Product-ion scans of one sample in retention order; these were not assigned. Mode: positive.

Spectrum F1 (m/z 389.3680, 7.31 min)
88.1022 90
133.0704 766
162.2071 124
179.1828 162
298.2499 111
325.3217 220
342.3835 45
343.3162 999
371.3515 583
372.3272 465

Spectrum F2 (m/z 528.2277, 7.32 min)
241.1888 200
322.1455 112
377.0365 121
378.1943 444
388.1325 999
433.1277 139
448.2193 210
472.1416 736
510.4664 204
511.3309 152

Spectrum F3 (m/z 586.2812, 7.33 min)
96.0807 999
103.0393 48
133.0868 46
273.1798 166
361.2332 132
362.2362 47
528.2284 330

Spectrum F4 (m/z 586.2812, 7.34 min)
528.1995 999
567.4116 53
568.4003 115
569.4039 98

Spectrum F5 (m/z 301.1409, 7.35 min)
231.1276 31
240.3045 59
241.2708 41
245.1734 63
254.2956 38
255.2441 158
259.2774 63
273.2542 58
283.1894 313
301.1391 999

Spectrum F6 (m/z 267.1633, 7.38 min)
123.1096 358
139.1174 137
169.1590 509
179.2265 144
197.0246 147
209.1361 242
211.2072 281
225.2065 186
239.2336 108
249.2564 999

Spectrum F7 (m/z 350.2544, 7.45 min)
143.1499 52
144.1192 55
171.1212 999
218.1298 922
332.2621 61
333.2389 70

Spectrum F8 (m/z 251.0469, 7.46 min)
123.0951 286
163.2095 90
175.1289 92
191.1238 170
193.1390 201
195.1956 106
205.2064 188
209.1331 366
215.1839 170
233.2213 999

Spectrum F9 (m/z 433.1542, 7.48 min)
215.0823 118
223.0042 105
244.9543 111
271.1517 73
279.0842 320
320.9939 331
335.1638 432
377.0714 999

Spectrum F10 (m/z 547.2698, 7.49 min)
461.7654 61
470.4224 49
487.0832 100
488.7204 108
489.5304 53
491.1276 999
511.4211 52
529.3168 871
530.3627 611
538.5014 56

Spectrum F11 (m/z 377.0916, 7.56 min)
195.1781 44
215.2249 55
223.1646 70
279.0894 431
321.0307 999
359.2772 52

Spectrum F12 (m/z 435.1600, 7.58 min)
279.0733 148
280.0718 240
281.1382 224
321.0270 148
322.0176 289
323.0121 294
377.1238 256
378.0844 747
379.0886 999
417.4823 178

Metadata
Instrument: LTQ Velos ETD
Method: LC-MS/MS lipidomics, positive mode
Run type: pooled QC
Study: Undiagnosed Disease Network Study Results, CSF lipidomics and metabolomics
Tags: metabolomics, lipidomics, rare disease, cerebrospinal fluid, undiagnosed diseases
